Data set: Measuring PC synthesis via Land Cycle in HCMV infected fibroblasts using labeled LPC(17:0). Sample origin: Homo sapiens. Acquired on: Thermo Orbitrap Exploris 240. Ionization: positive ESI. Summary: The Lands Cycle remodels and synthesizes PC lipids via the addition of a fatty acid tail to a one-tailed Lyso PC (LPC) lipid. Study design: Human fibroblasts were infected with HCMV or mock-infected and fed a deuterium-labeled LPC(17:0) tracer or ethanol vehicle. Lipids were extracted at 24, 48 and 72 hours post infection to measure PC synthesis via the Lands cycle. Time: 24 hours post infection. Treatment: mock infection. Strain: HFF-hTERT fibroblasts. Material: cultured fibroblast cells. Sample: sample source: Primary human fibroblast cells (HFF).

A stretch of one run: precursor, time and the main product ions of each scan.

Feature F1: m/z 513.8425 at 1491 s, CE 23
55.6778|94.9
56.5490|81.1
71.2801|94.1
74.3016|87.5
80.8340|100.0
102.1118|86.7

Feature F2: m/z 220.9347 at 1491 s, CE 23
90.9767|100.0
172.1743|17.4

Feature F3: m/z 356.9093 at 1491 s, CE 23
73.0469|80.2
88.9783|71.7
112.0766|68.0
127.1491|61.5
234.2951|75.2
287.0061|100.0
287.7863|67.1
332.1935|74.2

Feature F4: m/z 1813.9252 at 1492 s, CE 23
151.4671|74.9
174.6077|74.4
177.7636|70.2
178.7224|70.5
181.5004|91.2
331.7400|100.0
418.1548|92.6
461.2054|93.3
471.6629|76.8
1174.1450|87.6

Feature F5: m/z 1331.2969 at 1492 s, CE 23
355.3059|70.7
426.4751|72.0
643.0646|79.1
677.3868|77.6
966.5012|100.0
1074.2736|79.1

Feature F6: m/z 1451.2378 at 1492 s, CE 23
202.0888|100.0
313.0445|44.7
356.2395|57.0
435.6819|61.0
680.1990|61.3
722.1553|55.3
830.1889|55.5
907.9174|53.9
949.1165|60.0
1316.6562|58.2

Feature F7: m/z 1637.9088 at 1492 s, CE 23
202.0887|100.0
570.8498|61.6
673.7604|55.0
702.4821|55.8
1011.8853|58.7

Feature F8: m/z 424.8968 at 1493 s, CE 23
278.2216|90.6
358.7614|100.0

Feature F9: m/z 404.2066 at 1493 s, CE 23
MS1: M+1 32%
57.9495|59.5
58.2441|60.5
62.2984|63.3
70.1697|65.8
72.6670|83.9
76.5196|60.6
83.3167|69.2
83.3199|65.7
103.4140|67.6
116.4981|87.0
118.4970|64.2
141.2826|69.9
152.5662|71.3
202.0655|100.0

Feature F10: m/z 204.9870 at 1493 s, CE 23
49.9165|8.5
50.0712|9.6
88.9780|16.7
191.0891|9.3
204.9871|100.0

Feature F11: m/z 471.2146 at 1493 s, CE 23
60.0821|34.4
80.1159|32.5
93.9166|36.9
102.1269|31.4
310.6641|34.4
317.1129|34.8
356.9607|30.4
423.6766|37.8
471.2162|100.0

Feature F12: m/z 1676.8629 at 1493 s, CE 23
180.5478|77.0
193.5237|69.1
482.5801|72.4
1475.8672|100.0

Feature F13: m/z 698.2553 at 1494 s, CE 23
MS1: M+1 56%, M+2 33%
221.0839|60.5
259.8248|40.6
262.2939|47.4
275.0618|45.9
295.1036|67.4
316.9111|46.4
331.6991|46.3
362.8383|49.9
369.1220|100.0
389.1127|43.3
403.2602|47.3

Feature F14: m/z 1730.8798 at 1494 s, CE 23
322.5499|81.5
386.9290|73.3
1728.0410|100.0

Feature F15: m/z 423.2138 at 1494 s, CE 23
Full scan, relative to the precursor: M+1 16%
72.9803|6.9
87.0803|8.0
169.1169|8.3
423.2143|100.0

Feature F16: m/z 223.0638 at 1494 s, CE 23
72.1061|13.5
137.0135|15.3
217.2113|15.7
223.0638|100.0

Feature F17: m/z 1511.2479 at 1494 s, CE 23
161.5818|96.7
164.0595|100.0
178.6328|93.9
199.8923|86.0
786.0690|99.0
1112.9512|98.7

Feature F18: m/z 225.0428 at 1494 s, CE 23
88.9781|21.3
202.0657|34.3
225.0431|100.0

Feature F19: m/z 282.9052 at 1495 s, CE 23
53.9403|85.2
67.0052|94.8
107.1457|96.5
137.0816|99.7
262.2202|100.0

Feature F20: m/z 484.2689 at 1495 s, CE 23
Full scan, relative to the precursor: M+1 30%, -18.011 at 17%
59.5740|47.0
81.1720|54.2
88.3467|46.0
114.5293|46.7
128.2539|47.9
138.3728|44.5
141.1658|50.3
163.4176|43.1
202.0890|89.0
277.6379|55.4
371.5172|46.3
484.2753|100.0

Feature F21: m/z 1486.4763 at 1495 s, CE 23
174.9379|80.8
202.0902|100.0
305.7078|80.3
469.9586|77.2
726.0599|79.7
765.5773|73.2
987.4972|95.8
1022.5834|84.8
1026.7695|91.6
1039.0099|83.1
1469.4136|89.1

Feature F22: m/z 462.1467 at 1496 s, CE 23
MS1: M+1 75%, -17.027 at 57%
50.4151|87.0
53.6203|100.0
57.7435|84.3
77.5231|86.1
79.8181|94.1
82.7506|87.5
82.9525|99.3
103.5798|95.6
122.7749|91.5
143.4834|91.7
366.1757|95.6

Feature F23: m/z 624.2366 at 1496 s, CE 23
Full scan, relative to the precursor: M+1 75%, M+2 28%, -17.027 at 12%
109.1078|80.7
241.8214|100.0
348.3773|92.1
366.2683|99.3
549.5554|91.5

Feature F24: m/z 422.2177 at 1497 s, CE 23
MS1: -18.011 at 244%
50.9428|96.1
87.9641|100.0
101.8548|99.1
102.5770|99.6
116.4386|97.1
121.7152|98.8
150.7712|99.3

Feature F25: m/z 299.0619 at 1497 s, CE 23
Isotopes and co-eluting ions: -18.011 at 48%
77.0421|43.3
178.1573|44.8
247.9269|48.0
299.0620|100.0

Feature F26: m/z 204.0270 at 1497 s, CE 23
88.9781|16.8
141.1745|13.1
204.0272|100.0

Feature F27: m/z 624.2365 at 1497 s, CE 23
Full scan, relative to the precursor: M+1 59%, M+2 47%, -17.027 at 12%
67.9606|58.3
101.9387|70.6
166.1710|62.8
201.2113|64.2
202.0656|100.0
322.7806|61.1
471.7683|67.4

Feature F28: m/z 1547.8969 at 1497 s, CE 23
174.2571|51.4
202.0888|100.0
348.6665|60.9
349.6001|60.9
361.7206|46.8
440.7029|63.2
444.6388|57.1
507.7884|66.6
683.2707|56.1
993.2119|52.9
1296.6653|56.3
1414.2997|54.4

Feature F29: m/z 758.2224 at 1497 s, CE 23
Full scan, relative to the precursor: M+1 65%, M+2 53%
149.0452|8.5
167.0559|8.2
220.9894|4.6
221.0848|12.2
239.0942|21.1
275.2495|4.8
281.0511|19.1
295.1029|7.3
299.0614|100.0
355.0699|37.6
359.0283|32.4
369.1222|5.6
410.0874|5.1
415.0372|31.1
429.0878|49.6
502.7971|5.4
503.1070|51.2
758.2284|5.2

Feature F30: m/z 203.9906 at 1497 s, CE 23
61.0533|14.8
93.0338|15.6
114.0371|15.2
134.0224|14.0
203.9903|100.0

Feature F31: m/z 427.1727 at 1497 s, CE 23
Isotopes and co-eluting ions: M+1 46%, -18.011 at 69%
228.9381|20.5
235.2901|17.6
271.3222|20.6
284.0402|18.6
368.2414|18.5
427.1722|100.0

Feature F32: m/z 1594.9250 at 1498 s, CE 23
202.0887|100.0
228.1629|55.2
287.1577|60.1
316.7693|57.3
791.0563|62.5
1133.0304|70.3
1298.2894|62.9

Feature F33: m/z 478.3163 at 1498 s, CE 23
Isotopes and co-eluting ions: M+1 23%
80.0084|53.3
96.0938|51.4
202.0890|100.0
308.8420|52.6
350.8409|53.8
376.7004|54.8

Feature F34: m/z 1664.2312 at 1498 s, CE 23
257.2233|87.8
327.5931|92.6
464.5780|94.8
506.8737|99.1
980.9130|100.0
1477.3213|93.4

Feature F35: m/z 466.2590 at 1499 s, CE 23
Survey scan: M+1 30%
52.9721|92.9
74.0132|80.6
164.0461|89.7
169.0992|85.6
218.1198|100.0
262.1836|74.6
277.1996|82.2
352.9206|89.6

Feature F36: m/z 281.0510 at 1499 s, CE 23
50.9135|38.0
169.8764|44.3
192.9869|46.4
281.0512|100.0

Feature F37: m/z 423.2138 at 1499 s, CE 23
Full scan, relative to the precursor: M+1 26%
88.8950|80.7
89.9737|78.1
105.0011|100.0
177.0133|91.9
193.1281|87.4
232.1011|88.0
339.9553|89.1

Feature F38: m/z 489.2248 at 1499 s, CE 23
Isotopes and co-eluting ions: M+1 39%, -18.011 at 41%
59.0403|7.7
89.9568|7.9
216.2493|8.4
366.3437|9.3
376.1783|8.2
418.9972|7.5
489.2252|100.0

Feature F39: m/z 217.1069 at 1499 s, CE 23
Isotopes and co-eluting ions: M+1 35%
72.0135|21.7
78.0138|22.3
102.8738|22.3
155.0701|35.4
170.8722|21.8
217.1067|100.0

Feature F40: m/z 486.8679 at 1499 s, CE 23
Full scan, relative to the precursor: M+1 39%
61.5204|84.9
73.6886|100.0
75.1523|84.8
104.8314|84.9
168.3416|81.7
266.1679|89.4

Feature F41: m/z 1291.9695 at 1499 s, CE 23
203.0852|100.0
228.9342|38.5
235.0233|32.8
349.3543|37.4
992.7983|33.8

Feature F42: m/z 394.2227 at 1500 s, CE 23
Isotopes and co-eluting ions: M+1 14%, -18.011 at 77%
160.1219|88.2
237.3006|97.9
269.1055|87.7
308.2744|100.0

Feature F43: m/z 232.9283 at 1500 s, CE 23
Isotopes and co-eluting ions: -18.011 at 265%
67.9419|100.0

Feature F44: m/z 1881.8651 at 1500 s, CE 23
191.8824|89.0
196.7935|83.5
214.6842|95.2
247.1529|91.6
254.3257|86.4
271.2883|81.7
281.8705|84.3
332.0475|96.2
360.9373|88.8
415.8790|87.6
516.8237|96.5
647.7434|100.0
1090.5189|91.2

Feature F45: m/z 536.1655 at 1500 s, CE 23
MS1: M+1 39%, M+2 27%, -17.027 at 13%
80.0791|31.6
281.0496|39.6
299.0617|100.0
415.0368|66.2
503.1052|37.2

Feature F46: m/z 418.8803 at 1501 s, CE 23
116.2765|82.5
177.5658|87.7
311.0362|82.2
350.8929|100.0

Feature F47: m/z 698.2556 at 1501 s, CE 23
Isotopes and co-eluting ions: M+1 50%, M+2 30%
85.0348|85.5
125.6847|100.0
194.5055|90.1
242.0161|98.2

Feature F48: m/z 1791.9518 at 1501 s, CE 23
158.9662|71.9
198.0189|75.1
237.9025|74.1
393.1393|77.1
454.7892|91.3
904.8070|86.9
1412.5103|77.1
1553.3112|100.0

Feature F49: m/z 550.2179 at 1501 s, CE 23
63.0689|89.4
101.9054|87.0
130.0166|85.5
164.8754|88.0
201.0652|87.8
213.8127|100.0
301.9402|85.1

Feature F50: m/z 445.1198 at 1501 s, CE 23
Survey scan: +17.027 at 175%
124.0960|70.6
126.0598|76.4
131.0935|69.3
144.1473|76.2
199.9570|62.7
359.0289|100.0

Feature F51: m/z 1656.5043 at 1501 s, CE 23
241.1116|66.7
258.4545|70.2
556.6923|71.9
701.2138|87.7
875.3068|100.0

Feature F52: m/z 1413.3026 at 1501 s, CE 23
198.0758|75.8
250.0254|77.8
693.3342|90.9
718.1501|79.2
743.0340|79.4
920.6105|80.4
1129.6949|83.1
1395.5756|100.0

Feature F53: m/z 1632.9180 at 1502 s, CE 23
175.4917|90.4
194.9419|100.0
215.6253|99.6
241.6504|85.7
255.8274|96.0
870.4099|88.4

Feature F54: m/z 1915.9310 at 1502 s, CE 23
182.9648|88.7
202.4470|83.6
212.6851|67.3
229.4601|94.0
310.3231|74.6
760.9730|85.7
1473.6975|98.8
1545.7665|100.0

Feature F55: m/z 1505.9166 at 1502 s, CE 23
171.7468|63.1
177.3797|73.0
228.9483|79.4
308.3666|75.4
358.0679|72.8
416.4412|71.3
416.4793|71.4
645.2792|100.0
780.9865|86.5
808.1348|75.1
944.9098|86.7
1108.3561|77.9

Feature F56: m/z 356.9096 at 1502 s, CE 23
90.8770|86.9
163.1351|100.0
215.2155|91.7

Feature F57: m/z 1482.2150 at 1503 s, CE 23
306.3260|95.3
374.7543|79.2
495.1588|100.0
536.7812|90.9
824.6531|96.2

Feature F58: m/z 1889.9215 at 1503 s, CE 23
185.3230|86.7
194.7177|94.9
236.2446|78.1
390.7386|86.1
406.1858|86.2
499.1135|77.4
743.4459|78.5
805.5652|93.8
868.1618|89.8
883.4591|82.1
901.2841|93.5
927.9741|100.0

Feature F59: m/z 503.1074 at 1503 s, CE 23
127.1596|17.3
149.0448|29.0
167.0555|48.8
172.8445|25.3
223.0820|21.8
229.8056|27.1
281.0519|38.0
299.0619|100.0
359.0280|38.2
415.0376|66.7
454.4253|19.6

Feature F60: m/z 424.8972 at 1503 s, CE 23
50.9944|69.0
62.0019|68.6
105.9002|67.5
115.0303|100.0
294.7881|69.2
303.1117|74.0
319.8008|71.3
